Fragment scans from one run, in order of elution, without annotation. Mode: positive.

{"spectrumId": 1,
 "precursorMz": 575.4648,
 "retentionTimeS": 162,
 "Mz": [575.4672,557.4576,389.3383,515.3314,539.4390,461.3718,425.3304,475.3720,403.3596,341.2852,521.4320,449.3539,557.4854,291.2298],
 "rel_int": [1000,499,127,90,83,77,57,52,52,44,36,34,32,27]}

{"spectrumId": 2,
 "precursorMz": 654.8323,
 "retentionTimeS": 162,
 "Mz": [637.3029,581.2409,638.3098,525.1797,582.2463,393.0865,337.0244,469.1171,526.1832,635.2576,239.0465,147.1178],
 "rel_int": [1000,752,466,262,172,96,94,61,39,17,11,11]}

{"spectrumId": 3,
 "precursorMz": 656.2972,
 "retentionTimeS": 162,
 "Mz": [639.3123,583.2498,582.2476,527.1849,638.3100,526.1843,637.3026,581.2439,394.0922,395.0923,337.0245],
 "rel_int": [1000,341,109,67,63,38,21,15,12,11,10]}

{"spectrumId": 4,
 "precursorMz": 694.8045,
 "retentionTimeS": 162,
 "Mz": [579.5336,637.2983,694.8052,686.2887,581.2382,634.4420,635.4562,525.1870,59.0637,656.2892,677.3946,654.3251,656.2564,633.4530],
 "rel_int": [1000,334,235,225,174,148,103,103,78,76,73,69,51,36]}

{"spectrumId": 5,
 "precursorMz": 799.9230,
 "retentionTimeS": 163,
 "Mz": [799.9174,791.4072,637.2994,581.2421,656.2737,735.2775,392.3466,654.3444,637.7531,635.4064,791.9354,195.1113,638.2950,659.2763],
 "rel_int": [1000,835,566,313,281,134,133,72,71,71,60,59,36,18]}

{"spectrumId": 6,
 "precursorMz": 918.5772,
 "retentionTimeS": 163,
 "Mz": [637.3034,918.5792,581.2401,525.1865,282.2776],
 "rel_int": [1000,733,298,42,23]}

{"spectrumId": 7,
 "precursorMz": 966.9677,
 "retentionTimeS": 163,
 "Mz": [637.3064,966.9716,654.3347,581.2501,638.3098,643.3026,661.3215,643.3212,958.4566,655.3305,696.3727,525.1671,581.2220,330.2679],
 "rel_int": [1000,625,198,139,114,98,86,76,51,48,46,43,40,38]}

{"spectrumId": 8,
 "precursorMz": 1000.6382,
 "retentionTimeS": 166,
 "Mz": [364.3413,347.3146,1000.6343,151.0964,637.3033,581.2399,525.1823,393.0854,363.1795,469.1161,654.3329,982.5013],
 "rel_int": [1000,504,490,383,108,66,35,16,14,13,13,11]}

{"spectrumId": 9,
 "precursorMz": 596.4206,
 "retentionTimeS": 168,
 "Mz": [596.4163,403.3567,561.4860,137.0594,543.3661,543.4748,579.4948,525.4625,468.3587,536.2824,578.4835,279.2307,427.3557,194.0654],
 "rel_int": [1000,737,564,197,180,133,102,65,57,46,37,34,32,25]}

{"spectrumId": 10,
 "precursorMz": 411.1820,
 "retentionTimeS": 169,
 "Mz": [411.1839,133.0650,149.0242,394.2392,150.0290,59.0639,243.0960,393.3819,394.3376,376.2190,351.1473,167.0405,279.1611,157.1144],
 "rel_int": [1000,644,405,298,152,130,121,110,66,65,63,57,56,42]}

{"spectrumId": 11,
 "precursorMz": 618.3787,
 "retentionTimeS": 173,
 "Mz": [618.3771,88.1132,531.2731,88.0772,119.0845,337.2307,397.2088,583.5231,411.1748,338.2480,307.1295,339.2491,263.1274,616.3633],
 "rel_int": [1000,439,74,22,18,12,11,10,10,9,8,7,7,6]}

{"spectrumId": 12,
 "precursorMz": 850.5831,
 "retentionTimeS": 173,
 "Mz": [531.2734,548.3054,320.3157,397.1995,303.2881,119.0841,263.1276,411.1792,307.1209,791.4514,243.1075,554.2604,538.0573],
 "rel_int": [1000,113,91,84,78,51,35,33,23,19,15,14,11]}

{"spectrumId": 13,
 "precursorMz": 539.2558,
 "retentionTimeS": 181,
 "Mz": [539.2548,522.4233,159.0810,483.1971,175.0138,504.4019,231.0782,479.2060,253.1211,131.0869,504.4264,380.2888,123.1122,107.0485],
 "rel_int": [1000,304,187,96,87,48,48,47,44,37,32,28,28,28]}

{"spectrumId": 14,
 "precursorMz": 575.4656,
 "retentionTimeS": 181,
 "Mz": [575.4659,433.1511,557.4573,377.0931,335.1781,539.4424,215.1435,271.2067,223.0526,461.3524,279.1161,279.2380,461.3751,403.3502],
 "rel_int": [1000,621,238,178,116,66,55,45,39,35,32,27,21,20]}

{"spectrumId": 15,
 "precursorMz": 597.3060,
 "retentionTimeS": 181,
 "Mz": [537.2854,597.3105,562.4890,579.4916,403.2092,281.2524,269.1329,544.4852,580.5016,580.4772,555.3162,580.5461,526.4648,317.2608],
 "rel_int": [1000,855,676,243,241,219,139,134,115,108,105,92,88,85]}

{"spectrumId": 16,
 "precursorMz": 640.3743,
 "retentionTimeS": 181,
 "Mz": [543.0804,640.3750,605.5162,623.5046,587.4966,102.1282,419.3827,165.0924,623.5302,429.3536,279.2321],
 "rel_int": [1000,885,362,245,237,231,201,168,163,135,55]}

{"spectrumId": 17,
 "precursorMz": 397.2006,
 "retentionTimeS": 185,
 "Mz": [397.1964,119.0853,263.1243,380.2115,149.0262,285.1601,256.9608,150.0279,199.1143,133.0617,256.9828,337.1927,249.0815,113.0640],
 "rel_int": [1000,616,267,260,116,102,94,89,86,84,78,67,57,52]}

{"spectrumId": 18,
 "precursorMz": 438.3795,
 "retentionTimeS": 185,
 "Mz": [438.3749,239.1470,421.3570,403.3574,133.0872,89.0606,239.1653,378.2679,256.9633,274.9804,149.0193,195.1216,59.0603,157.0984],
 "rel_int": [1000,765,477,265,148,141,123,103,95,88,73,37,20,17]}

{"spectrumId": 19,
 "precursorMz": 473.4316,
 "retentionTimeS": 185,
 "Mz": [473.4279,88.1134,455.3927,413.2021,413.2638,88.0809,59.0619],
 "rel_int": [1000,881,219,125,84,77,47]}

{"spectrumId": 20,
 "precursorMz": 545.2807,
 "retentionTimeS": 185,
 "Mz": [435.1684,545.2761,229.0017,183.0414,379.1058,165.0301,439.1969,144.9463,119.0848,321.2457,485.2225,131.0233,159.0208],
 "rel_int": [1000,413,358,195,107,53,23,22,18,17,14,14,12]}

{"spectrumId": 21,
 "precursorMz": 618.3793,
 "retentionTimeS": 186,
 "Mz": [618.3762,88.1132,531.2665,397.1839,337.2251,119.0871,601.5026,338.2323,531.2956,411.3050,88.0744,263.1268,411.3265],
 "rel_int": [1000,407,103,64,45,34,32,27,22,20,18,16,13]}

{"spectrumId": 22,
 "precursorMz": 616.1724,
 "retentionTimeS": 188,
 "Mz": [616.1766,557.1570,581.5016,562.5157,598.5096,281.2463,299.2595,599.5252,318.2849,317.2693,498.1549,603.5025,283.2554,318.2680],
 "rel_int": [1000,191,55,54,46,46,44,43,27,27,25,25,19,18]}

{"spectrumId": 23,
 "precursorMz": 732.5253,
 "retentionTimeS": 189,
 "Mz": [732.5275,177.0922,447.2628,672.5082,612.5145,221.1141,184.0723,448.2822,133.0655,715.5214,388.2567,388.2060,672.5715,672.5328],
 "rel_int": [1000,155,110,96,64,48,47,41,38,35,34,26,22,22]}

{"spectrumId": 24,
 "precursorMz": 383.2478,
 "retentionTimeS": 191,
 "Mz": [323.2250,341.2354,359.2449,322.1924,324.2343],
 "rel_int": [1000,366,25,19,19]}

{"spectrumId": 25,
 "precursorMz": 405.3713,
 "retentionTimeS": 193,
 "Mz": [405.3693,279.2365,387.3308,370.2680,81.0734,307.2611,123.1177,388.2889,95.0870,260.2115],
 "rel_int": [1000,73,57,56,53,51,49,43,28,24]}

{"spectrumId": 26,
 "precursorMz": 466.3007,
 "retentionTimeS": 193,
 "Mz": [431.2589,466.2983,449.2639,449.2819,253.2538,179.0163,431.3587,448.4173,401.2477,57.0743,95.0840,403.3581,175.0964,71.0833],
 "rel_int": [1000,724,228,142,96,86,69,57,54,45,42,40,35,34]}

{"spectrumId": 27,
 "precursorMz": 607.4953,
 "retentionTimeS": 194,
 "Mz": [607.4946,323.2245,341.2379,590.4704,219.1816,431.3939,435.1955,359.2580,547.2761,431.3748,219.1707,605.5459,165.0892,325.8388],
 "rel_int": [1000,820,574,98,93,42,34,31,28,25,24,20,16,15]}

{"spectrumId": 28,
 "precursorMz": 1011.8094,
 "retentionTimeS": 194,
 "Mz": [667.5173,1011.8087,727.5405,685.5272,309.2098,653.5009,635.4890,327.2189,951.7899,401.2579,383.2457],
 "rel_int": [1000,914,127,52,42,35,30,24,23,23,19]}

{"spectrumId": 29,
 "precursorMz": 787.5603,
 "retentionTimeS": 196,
 "Mz": [787.5536,443.2656,727.5377,667.5154,309.2092,653.4982,383.2458,635.4899,327.2182,461.2749,401.2570,607.4965,668.5245,323.2212],
 "rel_int": [1000,833,396,258,132,104,76,61,57,56,50,33,11,11]}

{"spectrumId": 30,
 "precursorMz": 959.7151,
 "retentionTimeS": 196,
 "Mz": [615.4276,959.7251,615.3398,633.4348,597.4056,675.5055,615.5069,515.3382,615.2916,617.1633,615.3659,667.5287,674.5502,319.1802],
 "rel_int": [1000,701,148,108,57,36,25,23,21,19,17,17,13,12]}

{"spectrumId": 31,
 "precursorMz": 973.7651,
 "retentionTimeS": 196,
 "Mz": [973.7571,689.4981,629.4773,629.3965,913.7222,913.6516,615.4428,629.4451,931.7606,437.2551,629.4081,913.7719,707.4939,931.7170],
 "rel_int": [1000,655,232,170,124,92,90,81,72,57,55,50,46,40]}

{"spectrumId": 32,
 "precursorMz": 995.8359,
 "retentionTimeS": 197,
 "Mz": [651.5402,995.8298,711.5516,637.5277,597.4077,711.5834,935.7175,711.4784,651.3895,992.6973,399.2990,693.5672,219.1745,597.3824],
 "rel_int": [1000,742,207,140,85,82,78,59,58,49,47,34,33,32]}

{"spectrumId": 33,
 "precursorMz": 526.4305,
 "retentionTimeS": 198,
 "Mz": [526.4270,327.1993,406.2297,466.2477,133.0846,491.3678,509.4004,491.4077,424.2458,229.1467,337.2683,89.0603,177.1082,500.2586],
 "rel_int": [1000,369,199,190,91,74,72,68,61,58,50,46,46,41]}

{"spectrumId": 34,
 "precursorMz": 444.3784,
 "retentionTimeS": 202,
 "Mz": [444.3721,59.0626,324.2339,427.3820,409.3694,381.3680,342.2505,346.2294,323.2179,403.3615,342.2583,57.0724,384.2474,309.2154],
 "rel_int": [1000,497,302,208,203,153,103,83,80,67,62,25,22,20]}

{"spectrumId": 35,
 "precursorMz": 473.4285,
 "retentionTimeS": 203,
 "Mz": [88.1120,473.4279,413.2654,420.4046,471.8438,353.2339,313.2812,59.0617,413.2420,415.2535,276.2377,239.0171,90.0503],
 "rel_int": [1000,992,809,314,279,127,98,94,75,37,31,28,17]}

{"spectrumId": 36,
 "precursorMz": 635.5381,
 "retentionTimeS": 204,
 "Mz": [635.5359,355.2118,373.2224,573.1927,59.0647,531.2503,245.1282,505.1371,573.3646,575.3905,319.1944,575.2703,397.2855,337.2047],
 "rel_int": [1000,261,144,127,102,98,76,55,51,44,33,29,24,22]}

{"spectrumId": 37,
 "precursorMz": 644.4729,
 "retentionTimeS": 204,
 "Mz": [644.4720,177.0905,459.2586,459.2921,584.1395,219.1719,220.1733,133.0618,184.0804,627.4041,538.1580,133.0828,346.3079,609.4440],
 "rel_int": [1000,187,41,37,34,31,21,20,19,15,14,14,11,11]}

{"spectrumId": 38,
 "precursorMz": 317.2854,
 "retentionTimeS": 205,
 "Mz": [256.9644,274.9785,274.9638,136.9255,282.2515,196.9754,98.9740,300.2614,275.0029,214.9633,264.1251,196.9201,299.1349,299.2123],
 "rel_int": [1000,362,152,141,94,93,91,83,83,76,68,67,58,58]}

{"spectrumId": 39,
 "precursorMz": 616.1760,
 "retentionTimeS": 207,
 "Mz": [616.1758,557.1632,281.2466,299.2678,498.1525,320.2290,282.2535,544.1498,299.3051,511.1548,283.2562,281.2394,554.4404],
 "rel_int": [1000,131,35,22,21,17,14,11,8,8,8,7,5]}

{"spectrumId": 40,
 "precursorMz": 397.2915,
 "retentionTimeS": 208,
 "Mz": [397.2935,173.0430,285.1682,150.0236,149.0223,155.0323,380.2228,256.9713,303.1731,119.0897,216.9464,337.2332,262.1493,101.0567],
 "rel_int": [1000,477,468,377,329,274,177,164,158,120,116,115,102,95]}

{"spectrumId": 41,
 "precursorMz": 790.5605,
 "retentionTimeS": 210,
 "Mz": [790.5536,772.5482,184.0728,730.4027,177.0923],
 "rel_int": [1000,206,127,10,10]}

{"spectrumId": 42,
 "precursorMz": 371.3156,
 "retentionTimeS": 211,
 "Mz": [371.3195,129.0540,354.3388,59.0626,88.1137,111.0409,147.0617,354.2198,268.2708,241.1813,147.0692,268.2611,259.1787,57.0707],
 "rel_int": [1000,713,307,186,170,143,110,102,89,84,66,30,29,27]}

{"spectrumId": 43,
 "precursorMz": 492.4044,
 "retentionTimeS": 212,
 "Mz": [102.1277,492.4045,475.2932,363.1704,419.2344,307.1100,372.2638,251.0410,325.2154,100.1110,251.0528,457.3676,363.1945,147.1153],
 "rel_int": [1000,571,390,296,201,189,57,49,28,26,19,17,15,14]}

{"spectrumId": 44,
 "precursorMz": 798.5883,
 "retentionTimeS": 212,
 "Mz": [391.2832,149.0227,798.5897,279.1569,780.5549,167.0329,408.3122,261.1486,113.1311,184.0730,408.2972,780.5325,71.0882,738.4109],
 "rel_int": [1000,195,108,95,60,54,31,30,25,23,18,14,12,11]}

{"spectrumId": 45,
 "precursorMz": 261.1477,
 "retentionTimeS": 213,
 "Mz": [98.9767,160.0020,99.9807,158.9962,160.0332,141.0084,201.0265,201.0541,219.0586,200.0272,141.0365,83.0019,159.0366,116.9872],
 "rel_int": [1000,313,292,288,233,213,191,191,152,149,146,141,136,135]}

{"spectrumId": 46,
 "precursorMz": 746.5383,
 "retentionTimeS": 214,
 "Mz": [746.5396,728.5196,177.0900,413.2650,356.2939,184.0721,744.1300,547.3066,686.3524,339.3293,729.3260,133.0630,547.3252,133.0860],
 "rel_int": [1000,129,128,86,47,45,21,21,16,13,12,11,10,10]}

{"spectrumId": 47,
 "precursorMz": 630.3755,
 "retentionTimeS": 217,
 "Mz": [630.3773,531.2683,373.0976,357.0649,355.0651,371.1024,613.4594,447.1130,397.2035,100.1122,570.3807,431.0858,372.1002,223.0649],
 "rel_int": [1000,582,534,373,327,242,238,195,176,162,159,138,135,129]}

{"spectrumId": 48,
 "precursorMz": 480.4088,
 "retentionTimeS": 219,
 "Mz": [463.3896,88.1128,89.1148,463.4175,223.0627,360.0147,355.0615,281.0947,445.3699,90.1205,403.3627,89.0578,71.0879,281.0514],
 "rel_int": [1000,729,217,197,142,120,119,106,100,75,64,45,40,40]}

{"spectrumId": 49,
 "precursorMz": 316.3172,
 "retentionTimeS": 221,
 "Mz": [299.3124,316.3195,299.2538,263.2334,245.2266,281.2526,281.1729,225.1535,221.2190,257.2424,71.0898,109.1014,137.0952,299.2686],
 "rel_int": [1000,932,105,94,84,58,52,46,46,37,32,32,18,13]}

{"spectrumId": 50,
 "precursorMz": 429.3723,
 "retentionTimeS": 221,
 "Mz": [165.0900,429.3781,383.3251,394.3706,369.1973,412.3899,412.3813,369.0743,260.1058,177.0766,88.1124,195.2065,137.1349,132.1402],
 "rel_int": [1000,928,575,511,325,239,224,169,142,117,62,62,52,51]}

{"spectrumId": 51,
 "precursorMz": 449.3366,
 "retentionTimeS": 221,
 "Mz": [449.3374,59.0623,59.0857,417.3257,286.0203],
 "rel_int": [1000,703,23,16,8]}

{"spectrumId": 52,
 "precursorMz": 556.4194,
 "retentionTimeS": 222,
 "Mz": [556.4232,177.0898,371.2216,405.2115,133.0644,496.2415,371.1067,539.2919,539.4311,521.4219,355.0457,133.0847,373.1098,475.4542],
 "rel_int": [1000,431,107,70,41,40,38,37,36,35,31,31,31,28]}

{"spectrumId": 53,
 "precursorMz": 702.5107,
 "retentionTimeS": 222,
 "Mz": [702.5105,177.0895,391.2843,312.3264,642.3447,149.0236,616.1790,685.3238,685.2914,315.0788,312.3116,445.1064],
 "rel_int": [1000,228,88,44,44,31,26,23,21,19,16,11]}

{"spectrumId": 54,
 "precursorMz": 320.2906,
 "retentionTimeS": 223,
 "Mz": [320.2923,158.9959,200.0173,303.2452,98.9756,140.0008,285.1640,285.2522,241.9873,200.0277,73.0289],
 "rel_int": [1000,207,162,129,122,97,83,83,26,23,14]}

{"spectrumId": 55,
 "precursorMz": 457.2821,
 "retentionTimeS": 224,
 "Mz": [397.2883,323.2255,457.2865,415.2993,341.2350,337.2432,401.2234,173.0439,285.1631,397.2577,345.1690,303.1742,285.1751,419.2003],
 "rel_int": [1000,903,809,417,386,172,163,161,142,103,79,59,37,35]}

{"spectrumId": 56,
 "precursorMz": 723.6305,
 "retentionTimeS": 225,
 "Mz": [365.3249,723.6291,483.2525,413.2773,88.1116,184.0717,364.3148,383.3374],
 "rel_int": [1000,367,33,23,19,15,14,11]}

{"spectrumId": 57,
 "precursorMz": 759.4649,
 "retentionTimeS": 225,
 "Mz": [759.4658,219.1718,524.2761,401.1939,468.2137,217.1586,686.3859,306.1110,391.2938,220.0934,266.9801,260.1707,630.3030,742.4387],
 "rel_int": [1000,459,442,244,197,135,107,100,97,93,71,70,55,44]}

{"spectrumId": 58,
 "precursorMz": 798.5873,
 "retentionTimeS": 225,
 "Mz": [391.2833,149.0228,798.5872,279.1580,167.0336,780.5514,261.1492,408.3133,113.1344,184.0725],
 "rel_int": [1000,158,141,85,65,37,35,32,19,10]}

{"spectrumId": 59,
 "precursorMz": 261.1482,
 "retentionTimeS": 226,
 "Mz": [98.9758,99.9796,158.9988,139.9981,177.0070,159.0341,141.0009,163.1437,141.0430,201.0268,116.9950,160.0002,201.0898,177.0492],
 "rel_int": [1000,498,389,323,316,299,197,182,169,168,128,120,101,95]}

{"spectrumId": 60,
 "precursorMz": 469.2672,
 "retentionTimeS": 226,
 "Mz": [469.2690,452.4187,89.0578,284.1778,59.0630],
 "rel_int": [1000,151,40,24,11]}

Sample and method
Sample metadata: run type: pooled QC; method: reversed phase LC-QTOF
Title: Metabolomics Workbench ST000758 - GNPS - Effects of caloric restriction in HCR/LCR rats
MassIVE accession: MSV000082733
